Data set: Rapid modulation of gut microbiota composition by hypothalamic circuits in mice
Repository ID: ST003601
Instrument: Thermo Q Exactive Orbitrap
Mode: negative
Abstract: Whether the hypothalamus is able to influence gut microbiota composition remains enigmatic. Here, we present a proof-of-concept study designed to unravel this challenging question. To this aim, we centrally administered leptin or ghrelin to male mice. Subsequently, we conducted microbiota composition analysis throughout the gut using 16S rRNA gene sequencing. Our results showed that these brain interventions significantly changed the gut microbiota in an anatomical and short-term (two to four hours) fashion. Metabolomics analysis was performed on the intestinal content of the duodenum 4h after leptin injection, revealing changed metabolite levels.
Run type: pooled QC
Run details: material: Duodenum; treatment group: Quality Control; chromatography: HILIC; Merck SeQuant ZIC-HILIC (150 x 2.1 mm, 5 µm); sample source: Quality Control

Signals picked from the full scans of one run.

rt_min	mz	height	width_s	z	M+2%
3.85	333.028	1.4e5	23	-	-
3.85	403.160	1.1e5	13	-	-
3.85	340.074	8.6e4	13	-	-
3.85	231.045	8.0e4	13	-	-
3.85	803.395	7.2e4	16	-	-
3.85	186.042	7.1e4	20	-	-
3.85	172.099	6.9e4	53	-	-
3.85	332.081	6.1e4	13	-	-
3.85	181.996	5.8e4	16	-	-
3.85	182.970	3.6e4	23	-	-
3.85	88.005	3.5e4	26	-	-
3.85	284.162	3.0e4	16	-	-
3.91	183.005	1.2e5	49	-	-
3.91	393.065	1.1e5	20	-	-
3.91	283.082	1.1e5	13	-	-
3.91	118.017	6.0e4	118	-	-
3.91	392.175	5.0e4	13	-	-
3.91	91.015	4.2e4	75	-	-
3.91	140.987	2.2e4	33	-	-
3.96	132.993	8.5e5	98	-	-
3.96	498.339	2.1e5	39	-	-
3.96	397.097	1.9e5	26	1	-
3.96	499.331	1.6e5	39	-	-
3.96	647.344	1.1e5	20	-	-
4.01	91.001	5.5e5	36	-	-
4.01	258.991	4.7e5	26	1	-
4.01	502.290	1.9e5	39	-	-
4.01	499.323	1.8e5	33	-	-
4.01	306.101	1.6e5	20	-	-
4.01	349.150	1.1e5	16	-	-
4.01	543.278	8.1e4	16	-	-
4.01	498.590	6.9e4	36	-	-
4.01	277.507	5.0e4	46	-	-
4.01	373.151	4.4e4	13	-	-
4.07	249.055	5.0e4	13	-	-
4.07	118.052	4.0e4	79	-	-
4.12	194.998	2.5e5	16	-	-
4.12	176.057	1.7e5	16	-	-
4.12	498.349	1.4e5	39	-	-
4.12	507.222	1.0e5	20	-	-
4.12	201.023	9.9e4	16	-	-
4.12	80.966	9.7e4	33	-	-
4.12	124.826	7.7e4	36	-	-
4.12	313.086	5.1e4	20	-	-
4.12	281.249	3.5e4	46	-	-
4.18	498.259	3.1e5	26	-	-
4.18	209.067	1.1e5	43	-	-
4.18	479.149	9.6e4	26	-	-
4.18	106.006	5.5e4	144	-	-
4.18	218.997	5.2e4	13	-	-
4.18	70.948	3.0e4	36	-	-
4.23	329.031	2.1e5	16	-	-
4.23	394.154	2.0e5	16	-	-
4.23	373.173	7.9e4	16	-	-
4.23	179.036	5.6e4	30	-	-
4.23	770.509	4.9e4	20	-	-
4.23	125.037	2.6e4	33	-	-
4.29	484.273	3.5e5	30	1	-
4.29	512.229	2.5e5	23	-	-
4.29	226.003	2.2e5	13	-	-
4.29	259.093	1.8e5	23	-	-
4.29	494.312	1.2e5	23	-	-
4.29	173.058	1.0e5	26	-	-
4.29	512.218	8.3e4	16	-	-
4.29	758.394	6.2e4	16	-	-
4.29	322.133	4.6e4	13	-	-
4.34	128.070	1.6e5	20	-	-
4.34	91.991	1.2e5	26	-	-
4.34	237.044	6.8e4	20	-	-
4.40	163.008	2.4e5	13	-	-
4.40	716.381	1.7e5	16	1	-
4.40	280.078	1.0e5	16	-	-
4.40	527.267	9.1e4	23	-	-
4.40	478.211	8.9e4	13	-	-
4.40	253.060	8.2e4	16	-	-
4.40	334.096	7.5e4	33	-	-
4.40	208.029	6.7e4	16	-	-
4.45	91.002	5.9e5	69	-	-
4.45	217.083	4.6e5	23	1	-
4.45	556.332	3.7e5	13	1	-
4.45	329.103	2.5e5	23	-	-
4.45	769.505	1.2e5	20	-	-
4.45	545.278	7.2e4	16	-	-
4.45	206.046	6.0e4	20	-	-
4.45	181.019	5.3e4	62	-	-
4.45	487.237	4.4e4	26	-	-
4.51	135.027	5.6e5	16	-	-
4.51	218.067	3.0e5	13	-	-
4.51	528.262	2.9e5	19	1	-
4.51	135.025	1.7e5	13	-	-
4.51	511.255	1.4e5	26	-	-
4.51	771.522	1.3e5	16	-	-
4.51	251.060	9.1e4	23	-	-
4.51	302.066	8.7e4	13	-	-
4.51	220.977	6.8e4	13	-	-
4.51	380.175	5.7e4	49	-	-
4.56	171.009	8.1e5	16	-	-
4.56	135.028	7.9e5	10	-	-
4.56	773.537	5.8e5	19	1	-
4.56	173.006	2.7e5	16	-	-
4.56	225.063	2.5e5	16	-	-
4.56	282.066	1.9e5	16	-	-
4.56	270.145	1.5e5	16	-	-
4.56	134.990	1.4e5	16	-	-
4.56	135.023	1.2e5	13	-	-
4.56	135.074	1.1e5	13	-	-
4.56	371.194	9.7e4	16	-	-
4.56	439.161	9.1e4	29	-	-
4.56	241.058	8.7e4	13	-	-
4.56	191.003	7.8e4	13	-	-
4.56	378.196	6.4e4	16	-	-
4.56	143.036	5.2e4	16	-	-
4.56	416.192	3.9e4	23	-	-
4.56	547.294	3.1e4	23	-	-
4.61	745.504	8.4e5	19	1	-
4.61	135.038	5.7e5	19	-	-
4.61	775.551	2.9e5	26	1	-
4.61	288.120	2.4e5	16	-	-
4.61	337.039	2.4e5	29	1	-
4.61	90.981	1.6e5	91	-	-
4.61	156.031	1.5e5	13	-	-
4.61	135.041	1.2e5	13	-	-
4.61	226.036	7.2e4	16	-	-
4.61	376.144	7.1e4	19	-	-
4.61	182.922	6.6e4	26	-	-
4.61	186.078	6.4e4	42	-	-
4.61	422.153	5.9e4	32	-	-
4.61	325.184	5.6e4	55	-	-
4.61	649.361	4.6e4	16	-	-
4.61	144.068	3.7e4	36	-	-
4.61	90.986	2.6e4	23	-	-
4.67	296.081	3.5e5	26	-	-
4.67	180.982	3.2e5	23	-	-
4.67	263.038	2.9e5	26	-	-
4.67	533.166	2.4e5	23	1	-
4.67	276.989	2.3e5	26	-	-
4.67	229.006	2.2e5	39	-	-
4.67	90.981	1.5e5	19	-	-
4.67	148.025	1.2e5	46	-	-
4.67	241.047	1.1e5	16	-	-
4.67	761.538	8.8e4	16	-	-
4.67	290.082	8.0e4	13	-	-
4.67	385.209	7.5e4	23	-	-
4.67	192.034	7.5e4	59	-	-
4.67	324.097	7.0e4	26	-	-
4.67	166.052	6.7e4	36	-	-
4.67	182.974	6.3e4	79	-	-
4.67	109.042	6.2e4	59	-	-
4.67	351.116	6.1e4	19	-	-
4.67	311.169	5.7e4	75	-	-
4.67	543.262	5.3e4	16	-	-
4.67	176.029	4.5e4	42	-	-
4.67	228.902	4.2e4	160	-	-
4.72	131.036	8.2e5	26	-	-
4.72	239.077	5.8e5	26	-	-
4.72	182.983	4.4e5	65	-	-
4.72	103.005	4.1e5	46	-	-
4.72	186.026	3.6e5	29	1	29
4.72	71.014	3.5e5	19	-	-
4.72	113.026	3.1e5	19	-	-
4.72	83.026	3.1e5	46	-	-
4.72	228.985	2.2e5	92	-	-
4.72	150.036	1.6e5	62	-	-
4.72	101.025	1.4e5	26	-	-
4.72	132.031	1.3e5	20	-	-
4.72	499.273	8.1e4	23	-	-
4.72	204.088	6.9e4	13	-	-
4.72	125.000	4.9e4	46	-	-
4.72	162.895	4.8e4	16	-	-
4.77	119.036	8.2e5	39	1	6
4.77	291.083	6.0e5	16	1	-
4.77	245.078	2.1e5	16	-	-
4.77	163.062	1.9e5	23	-	-
4.77	228.983	1.9e5	222	-	-
4.77	347.135	1.6e5	20	-	-
4.77	84.991	1.2e5	72	-	-
4.77	278.986	1.2e5	26	-	-
4.77	265.082	1.2e5	16	-	-
4.77	134.896	1.1e5	29	-	-
4.77	100.005	1.1e5	39	-	-
4.77	138.021	8.4e4	39	-	-
4.77	126.021	7.2e4	49	-	-
4.77	145.015	7.0e4	29	-	-
4.77	183.055	6.5e4	105	-	-
4.77	159.067	5.7e4	49	-	-
4.77	114.021	5.3e4	42	-	-
4.77	160.898	4.9e4	26	-	-
4.77	139.016	4.8e4	49	-	-
4.77	190.073	4.5e4	13	-	-
4.77	162.032	3.4e4	20	-	-
4.83	250.068	6.4e5	16	-	-
4.83	66.010	4.2e5	68	-	-
4.83	281.055	3.5e5	13	-	-
4.83	155.000	3.3e5	29	-	-
4.83	157.028	2.5e5	20	-	-
4.83	182.047	2.2e5	39	-	-
4.83	245.984	1.9e5	46	-	-
4.83	96.010	1.8e5	42	-	-
4.83	308.073	1.6e5	13	-	-
4.83	144.993	1.5e5	46	-	-
